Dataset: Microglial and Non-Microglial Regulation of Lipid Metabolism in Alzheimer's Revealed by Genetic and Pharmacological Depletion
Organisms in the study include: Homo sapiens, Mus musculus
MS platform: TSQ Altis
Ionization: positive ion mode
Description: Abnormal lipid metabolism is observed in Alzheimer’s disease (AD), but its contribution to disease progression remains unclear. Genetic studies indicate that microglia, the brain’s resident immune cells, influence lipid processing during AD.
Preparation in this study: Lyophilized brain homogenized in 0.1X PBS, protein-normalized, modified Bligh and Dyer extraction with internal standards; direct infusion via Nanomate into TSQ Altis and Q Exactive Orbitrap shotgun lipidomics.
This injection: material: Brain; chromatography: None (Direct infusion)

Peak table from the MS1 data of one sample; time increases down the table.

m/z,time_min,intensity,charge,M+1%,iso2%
676.3,0.88,2.1e5,-,-,-
979.6,0.88,1.6e5,-,-,-
875.2,0.88,1.5e5,-,-,-
504.5,0.88,1.5e5,-,-,-
950.1,0.88,1.3e5,-,-,-
567.5,0.88,1.2e5,-,-,-
715.7,0.89,1.9e5,-,-,-
727.9,0.89,1.7e5,-,-,-
552.6,0.89,1.7e5,-,-,-
557.8,0.89,1.6e5,-,-,-
970.2,0.89,1.6e5,-,-,-
555.6,0.89,1.5e5,-,-,-
521.9,0.89,1.4e5,-,-,-
660.1,0.89,1.2e5,-,-,-
777.1,0.90,2.5e5,-,-,-
914.4,0.90,2.4e5,-,-,-
722.0,0.90,2.4e5,-,-,-
677.4,0.90,2.3e5,-,-,-
546.3,0.90,2.1e5,-,-,-
898.9,0.90,2.1e5,-,-,-
980.1,0.90,1.8e5,-,-,-
672.3,0.90,1.8e5,-,-,-
856.9,0.90,1.8e5,-,-,-
603.0,0.90,1.7e5,-,-,-
609.4,0.90,1.5e5,-,-,-
970.6,0.90,2.2e5,-,-,-
560.2,0.90,2.1e5,-,-,-
916.2,0.90,2.0e5,-,-,-
650.8,0.90,1.9e5,-,-,-
964.4,0.90,1.3e5,-,-,-
831.6,0.91,3.0e5,-,-,-
617.6,0.91,2.8e5,-,-,-
821.4,0.91,2.7e5,-,-,-
635.9,0.91,2.6e5,-,-,-
996.5,0.91,2.2e5,-,-,-
597.1,0.91,2.0e5,-,-,-
984.7,0.91,1.9e5,-,-,-
654.2,0.91,1.8e5,-,-,-
935.5,0.91,1.8e5,-,-,-
588.0,0.91,1.7e5,-,-,-
895.4,0.91,1.7e5,-,-,-
971.6,0.92,2.6e5,-,-,-
747.9,0.92,2.4e5,-,-,-
990.9,0.92,2.3e5,-,-,-
703.3,0.92,2.1e5,-,-,-
604.6,0.92,2.1e5,-,-,-
923.5,0.92,2.0e5,-,-,-
728.9,0.92,1.9e5,-,-,-
873.8,0.92,1.8e5,-,-,-
953.8,0.92,1.6e5,-,-,-
663.3,0.93,2.8e5,-,-,-
717.4,0.93,2.8e5,-,-,-
526.3,0.93,2.6e5,-,-,-
689.0,0.93,2.5e5,-,-,-
604.3,0.93,2.4e5,-,-,-
553.5,0.93,2.2e5,-,-,-
541.3,0.93,2.1e5,-,-,-
890.6,0.93,2.1e5,-,-,-
963.5,0.93,1.8e5,-,-,-
980.9,0.93,1.6e5,-,-,-
952.9,0.93,1.4e5,-,-,-
842.2,0.94,2.8e5,-,-,-
874.2,0.94,2.6e5,-,-,-
897.1,0.94,2.5e5,-,-,-
734.9,0.94,2.5e5,-,-,-
521.1,0.94,2.5e5,-,-,-
527.1,0.94,2.4e5,-,-,-
894.5,0.94,2.2e5,-,-,-
590.1,0.94,2.1e5,-,-,-
536.3,0.94,2.0e5,-,-,-
909.5,0.94,1.9e5,-,-,-
553.0,0.95,2.9e5,-,-,-
923.9,0.95,2.7e5,1,83,-
549.2,0.95,2.6e5,-,-,-
989.3,0.95,2.5e5,-,-,-
514.8,0.95,2.2e5,-,-,-
578.0,0.95,1.9e5,-,-,-
533.1,0.95,2.9e5,-,-,-
885.7,0.95,2.7e5,-,-,-
869.7,0.95,2.6e5,-,-,-
626.4,0.95,2.6e5,-,-,-
961.0,0.95,2.6e5,-,-,-
866.7,0.95,2.5e5,-,-,-
883.4,0.95,2.5e5,-,-,-
576.2,0.95,2.4e5,-,-,-
975.6,0.95,2.3e5,-,-,-
522.3,0.95,2.3e5,-,-,-
672.7,0.95,2.1e5,-,-,-
577.1,0.95,2.1e5,-,-,-
708.7,0.95,2.1e5,-,-,-
714.5,0.95,2.1e5,-,-,-
567.9,0.95,1.9e5,-,-,-
893.8,0.95,1.9e5,-,-,-
531.2,0.95,1.8e5,-,-,-
504.2,0.95,1.6e5,-,-,-
646.5,0.96,3.1e5,-,-,-
591.7,0.96,2.9e5,-,-,-
597.5,0.96,2.9e5,-,-,-
676.9,0.96,2.9e5,-,-,-
639.8,0.96,2.8e5,-,-,-
